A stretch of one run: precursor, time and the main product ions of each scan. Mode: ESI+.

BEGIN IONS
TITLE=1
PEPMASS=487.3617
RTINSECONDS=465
487.363 100
473.683 10
451.964 11
429.386 13
319.148 12
248.964 11
243.086 13
195.004 15
166.066 16
98.094 11
END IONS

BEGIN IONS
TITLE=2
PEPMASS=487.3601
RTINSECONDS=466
487.362 100
335.030 10
277.141 10
222.086 11
213.976 10
150.135 11
145.102 13
109.100 10
107.966 11
95.062 10
END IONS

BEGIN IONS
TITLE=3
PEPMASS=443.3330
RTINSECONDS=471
443.335 100
342.324 13
341.323 11
340.315 19
283.262 27
249.047 11
220.001 12
191.208 10
125.001 13
85.074 11
END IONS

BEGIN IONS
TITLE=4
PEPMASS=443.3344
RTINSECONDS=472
443.335 100
340.330 20
284.268 14
260.110 8
243.030 9
211.060 9
184.074 9
125.001 9
102.093 9
84.080 9
END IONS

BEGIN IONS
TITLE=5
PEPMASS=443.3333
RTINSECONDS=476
443.332 100
303.239 10
283.260 13
281.190 10
233.898 10
184.144 12
105.071 10
102.092 12
98.987 14
93.072 11
END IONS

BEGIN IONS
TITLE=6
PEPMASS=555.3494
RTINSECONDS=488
555.351 100
410.291 19
409.294 37
358.189 15
357.191 28
212.133 11
211.130 36
187.056 13
184.073 11
169.052 11
END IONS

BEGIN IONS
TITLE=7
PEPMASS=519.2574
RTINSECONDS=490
519.260 100
459.278 12
420.228 13
363.170 18
343.163 14
339.849 14
328.310 12
308.123 20
218.133 14
213.092 12
END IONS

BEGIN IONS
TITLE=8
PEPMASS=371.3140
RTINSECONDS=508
369.428 13
369.297 100
340.323 20
324.329 14
184.081 11
181.066 10
135.115 20
135.004 11
134.086 10
134.043 14
END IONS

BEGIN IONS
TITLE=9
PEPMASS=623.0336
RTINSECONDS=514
623.035 100
540.006 91
478.992 22
477.994 25
476.000 29
457.987 21
415.976 19
413.981 21
393.973 25
247.934 18
END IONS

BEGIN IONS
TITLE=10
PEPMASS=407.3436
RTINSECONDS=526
407.340 100
264.271 13
225.034 10
195.102 9
184.076 71
183.091 10
169.077 10
125.142 12
104.111 8
96.092 10
END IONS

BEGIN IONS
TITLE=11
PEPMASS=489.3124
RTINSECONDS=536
489.312 100
487.347 16
371.149 15
319.148 14
267.020 20
225.046 14
157.087 13
141.057 13
133.073 16
86.094 13
END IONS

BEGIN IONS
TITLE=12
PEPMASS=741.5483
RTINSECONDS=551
741.550 12
684.491 13
682.474 33
599.504 14
558.487 22
385.239 12
383.297 12
382.297 26
381.297 100
184.072 43
END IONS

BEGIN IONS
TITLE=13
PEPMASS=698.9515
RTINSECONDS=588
698.949 17
561.482 15
319.214 7
261.171 12
229.138 9
203.128 9
200.119 14
184.073 100
158.141 5
87.045 11
END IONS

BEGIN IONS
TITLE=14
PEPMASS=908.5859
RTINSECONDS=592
593.499 17
577.505 22
576.502 42
575.500 100
356.067 14
334.084 14
305.982 37
286.177 22
162.078 41
162.048 14
END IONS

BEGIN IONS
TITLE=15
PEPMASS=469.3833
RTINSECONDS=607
469.384 100
358.792 11
343.067 13
316.235 10
307.815 12
301.176 10
266.282 11
241.128 12
202.064 10
101.061 12
END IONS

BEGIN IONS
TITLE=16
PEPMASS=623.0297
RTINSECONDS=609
623.033 100
558.009 65
540.006 89
477.987 57
475.997 18
455.983 28
415.971 24
413.972 20
282.280 30
264.265 23
END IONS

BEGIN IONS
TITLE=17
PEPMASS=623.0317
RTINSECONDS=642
623.028 100
620.364 38
558.015 47
540.008 85
477.987 77
475.983 38
393.974 39
340.358 35
264.266 33
122.006 32
END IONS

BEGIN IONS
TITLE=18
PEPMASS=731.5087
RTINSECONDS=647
728.438 25
591.517 25
589.520 44
427.250 26
337.282 26
293.212 23
264.188 24
235.163 39
201.125 25
184.072 100
END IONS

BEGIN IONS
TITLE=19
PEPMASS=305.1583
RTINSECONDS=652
190.083 11
188.074 11
186.054 11
176.102 13
175.064 100
162.054 12
155.068 12
147.066 19
146.058 15
109.065 13
END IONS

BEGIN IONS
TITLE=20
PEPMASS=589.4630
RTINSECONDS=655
587.653 8
587.547 100
492.994 8
409.259 8
327.336 7
262.195 9
260.162 8
193.201 8
193.154 8
123.113 10
END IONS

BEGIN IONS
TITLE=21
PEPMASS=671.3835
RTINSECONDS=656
671.383 100
669.495 13
669.321 14
657.942 13
631.490 15
616.495 15
397.307 13
313.181 15
258.152 13
205.185 15
END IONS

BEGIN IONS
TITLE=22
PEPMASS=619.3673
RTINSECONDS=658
619.368 100
616.581 27
574.379 23
573.354 36
558.020 24
540.004 61
477.992 22
393.965 26
332.937 34
313.175 30
END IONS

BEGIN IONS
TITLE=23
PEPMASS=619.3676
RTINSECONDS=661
619.364 100
617.574 59
616.580 23
573.351 29
540.998 22
540.018 63
393.968 22
365.131 22
353.954 33
252.969 23
END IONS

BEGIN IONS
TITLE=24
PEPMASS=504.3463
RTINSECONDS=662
504.350 100
501.332 17
476.349 43
457.279 34
270.109 18
164.074 27
149.048 17
142.024 18
123.120 15
93.070 15
END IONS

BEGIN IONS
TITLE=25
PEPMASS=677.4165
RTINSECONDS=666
677.413 100
675.654 15
675.551 15
674.554 14
616.556 16
607.366 14
563.496 16
280.290 14
240.237 13
133.084 12
END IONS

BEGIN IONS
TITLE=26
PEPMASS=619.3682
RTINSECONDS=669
619.367 100
617.475 28
616.581 25
558.008 29
541.010 22
540.012 57
416.958 24
415.971 36
353.955 22
72.081 25
END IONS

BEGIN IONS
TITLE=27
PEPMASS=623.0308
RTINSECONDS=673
623.031 100
619.356 41
540.006 100
478.067 40
477.980 61
455.982 53
393.974 37
264.267 71
192.963 36
123.117 37
END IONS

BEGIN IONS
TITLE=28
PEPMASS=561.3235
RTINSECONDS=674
561.326 42
559.581 16
559.514 100
559.377 50
517.337 15
515.325 18
310.352 14
282.279 18
281.285 17
264.262 15
END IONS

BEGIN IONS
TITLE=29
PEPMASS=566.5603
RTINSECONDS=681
327.333 19
312.369 20
312.327 21
310.310 98
299.302 49
283.276 24
282.280 100
265.270 42
264.268 63
154.912 21
END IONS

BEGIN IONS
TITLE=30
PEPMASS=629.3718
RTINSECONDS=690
629.373 100
627.555 7
627.479 10
545.609 7
532.392 6
495.330 6
481.292 6
257.248 7
239.901 6
151.091 6
END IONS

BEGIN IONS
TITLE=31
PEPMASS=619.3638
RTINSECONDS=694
619.370 100
558.009 38
540.990 16
540.002 42
437.272 16
289.950 16
265.281 19
264.262 17
217.078 15
97.045 15
END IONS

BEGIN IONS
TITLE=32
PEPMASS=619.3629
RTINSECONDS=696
619.363 100
540.007 29
495.980 21
475.989 15
420.044 14
413.971 14
331.950 17
299.133 18
274.954 15
264.268 16
END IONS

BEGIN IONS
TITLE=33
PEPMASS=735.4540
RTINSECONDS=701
735.450 100
695.450 23
598.483 23
597.487 34
575.495 68
461.295 20
275.795 22
223.120 19
184.074 54
164.009 79
END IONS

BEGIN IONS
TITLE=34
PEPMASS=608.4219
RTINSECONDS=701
608.419 100
606.673 12
605.474 16
553.261 13
452.792 12
264.268 23
237.239 12
216.920 12
152.998 11
124.123 12
END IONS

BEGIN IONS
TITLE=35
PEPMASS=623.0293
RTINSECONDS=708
623.033 100
620.922 40
620.379 47
620.367 47
619.363 73
540.014 40
480.402 36
453.294 31
432.744 32
200.127 31
END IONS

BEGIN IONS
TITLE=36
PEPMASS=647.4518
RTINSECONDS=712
645.608 13
609.422 26
608.482 24
608.419 100
591.398 26
537.330 14
536.332 19
535.341 18
417.259 14
264.273 16
END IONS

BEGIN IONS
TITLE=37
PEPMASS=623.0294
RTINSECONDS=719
623.036 100
621.509 44
620.353 59
619.362 40
593.379 41
540.007 46
351.956 47
349.285 53
341.200 46
331.954 65
END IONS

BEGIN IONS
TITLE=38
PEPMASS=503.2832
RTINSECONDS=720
503.286 100
500.539 10
457.281 15
399.236 17
369.669 9
297.349 9
243.843 8
235.128 9
184.088 9
163.019 11
END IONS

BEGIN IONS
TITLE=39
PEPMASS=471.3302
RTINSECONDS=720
471.330 100
469.390 14
428.003 13
425.300 13
423.860 12
303.835 13
287.174 27
199.097 12
125.059 14
84.049 14
END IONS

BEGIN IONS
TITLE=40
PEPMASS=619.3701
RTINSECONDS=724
619.372 100
617.523 34
574.364 28
573.355 23
573.278 21
558.016 26
477.992 25
415.979 23
351.988 23
262.250 25
END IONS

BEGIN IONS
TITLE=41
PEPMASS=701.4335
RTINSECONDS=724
701.431 38
625.404 12
605.549 13
242.287 12
203.137 13
189.079 12
184.073 100
164.011 12
155.011 13
124.999 13
END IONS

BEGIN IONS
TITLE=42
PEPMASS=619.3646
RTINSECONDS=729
619.365 100
616.567 50
539.993 39
494.838 37
475.992 35
455.987 30
448.301 30
402.827 32
158.965 32
80.947 37
END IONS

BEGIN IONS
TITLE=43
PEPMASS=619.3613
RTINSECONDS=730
619.362 100
558.014 35
539.997 25
531.298 32
455.997 26
393.977 45
371.910 28
329.942 31
269.939 26
125.989 25
END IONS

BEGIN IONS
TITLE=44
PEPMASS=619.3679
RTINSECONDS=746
619.361 100
616.585 44
540.009 51
477.990 84
456.002 68
455.971 39
437.930 39
418.182 41
332.017 39
286.014 42
END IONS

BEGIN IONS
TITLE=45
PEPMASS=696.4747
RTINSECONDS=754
694.645 14
562.506 20
561.502 48
560.568 26
560.500 100
339.186 13
229.137 13
158.047 13
120.968 17
95.087 14
END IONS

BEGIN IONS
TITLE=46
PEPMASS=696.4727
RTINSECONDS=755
693.394 8
620.432 8
562.505 8
561.500 28
560.499 100
448.053 8
311.294 8
264.278 8
201.116 8
165.020 9
END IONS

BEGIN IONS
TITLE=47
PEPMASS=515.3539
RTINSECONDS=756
515.355 100
512.500 24
430.432 19
363.786 16
311.302 18
283.310 18
264.273 25
257.266 39
256.263 25
172.114 15
END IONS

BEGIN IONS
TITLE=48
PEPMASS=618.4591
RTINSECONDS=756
615.579 21
609.412 17
603.249 17
562.500 21
561.506 56
560.496 100
282.272 19
178.975 17
129.054 17
113.070 18
END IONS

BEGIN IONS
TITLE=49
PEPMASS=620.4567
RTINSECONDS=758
618.594 42
618.432 27
561.499 68
560.503 100
540.017 30
413.980 27
395.968 30
334.949 30
298.302 31
80.949 32
END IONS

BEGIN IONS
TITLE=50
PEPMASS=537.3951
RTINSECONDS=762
537.394 100
311.292 5
283.284 6
282.277 28
266.280 3
265.273 15
264.311 4
264.268 90
253.270 4
252.267 21
END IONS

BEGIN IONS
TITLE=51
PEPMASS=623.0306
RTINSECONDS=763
623.025 100
621.364 27
620.366 36
558.018 28
542.008 27
540.013 41
537.416 38
477.980 39
367.360 29
298.275 28
END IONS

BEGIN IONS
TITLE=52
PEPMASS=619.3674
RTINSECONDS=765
619.367 100
540.012 40
537.398 16
515.313 14
477.986 16
475.988 14
457.977 14
269.932 15
248.979 14
189.095 14
END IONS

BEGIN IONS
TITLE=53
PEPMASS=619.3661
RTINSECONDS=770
619.369 100
616.581 52
561.509 47
479.003 42
477.988 62
455.982 42
353.370 44
338.336 42
184.075 45
58.917 45
END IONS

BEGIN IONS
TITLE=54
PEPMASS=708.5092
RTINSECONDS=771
665.461 22
664.455 46
663.452 100
608.395 78
607.389 86
552.331 38
551.328 70
496.263 20
495.263 57
184.069 15
END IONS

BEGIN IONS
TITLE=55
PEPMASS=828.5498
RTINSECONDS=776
685.440 12
200.128 12
186.124 14
166.097 100
166.018 13
165.114 36
164.120 11
162.099 12
149.046 13
124.088 11
END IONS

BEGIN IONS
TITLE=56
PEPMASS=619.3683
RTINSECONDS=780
619.369 100
617.406 19
616.595 21
614.148 28
540.004 59
475.993 20
333.958 20
311.033 19
288.210 23
209.971 20
END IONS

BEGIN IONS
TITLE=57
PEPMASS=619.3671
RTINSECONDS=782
619.369 100
616.590 45
540.013 26
477.992 26
475.987 22
387.390 23
357.150 23
341.245 24
236.115 21
206.966 21
END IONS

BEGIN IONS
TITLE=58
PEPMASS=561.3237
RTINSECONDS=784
561.325 100
559.561 17
559.520 32
559.427 22
559.379 30
516.327 16
515.326 15
412.276 16
399.302 16
95.089 14
END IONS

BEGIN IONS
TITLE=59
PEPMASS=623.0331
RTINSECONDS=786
623.032 48
620.373 52
574.382 47
540.008 100
413.977 42
291.934 47
270.945 42
265.270 64
264.270 57
237.215 47
END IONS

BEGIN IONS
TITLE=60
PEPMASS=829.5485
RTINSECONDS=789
761.492 13
688.479 13
607.392 19
264.267 18
226.954 15
184.074 72
167.098 22
166.097 100
165.115 29
163.100 20
END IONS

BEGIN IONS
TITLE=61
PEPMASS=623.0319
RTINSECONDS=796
623.030 100
540.004 59
477.986 32
475.991 20
413.973 17
349.173 15
310.899 16
303.066 16
264.267 23
111.923 15
END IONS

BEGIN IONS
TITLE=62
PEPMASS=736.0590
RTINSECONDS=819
645.008 15
644.011 100
575.207 8
563.850 8
534.564 9
525.202 8
505.751 9
358.032 10
288.979 8
136.874 8
END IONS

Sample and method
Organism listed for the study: Homo sapiens
MS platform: maXis
Study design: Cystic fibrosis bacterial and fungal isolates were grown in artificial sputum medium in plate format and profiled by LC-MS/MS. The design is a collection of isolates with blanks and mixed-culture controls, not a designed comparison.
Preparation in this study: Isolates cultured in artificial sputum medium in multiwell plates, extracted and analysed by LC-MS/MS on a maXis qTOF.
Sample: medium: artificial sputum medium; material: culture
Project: CF Strains ASM Media
Keywords: Cystic Fibrosis, isolates, pathogen
Accession: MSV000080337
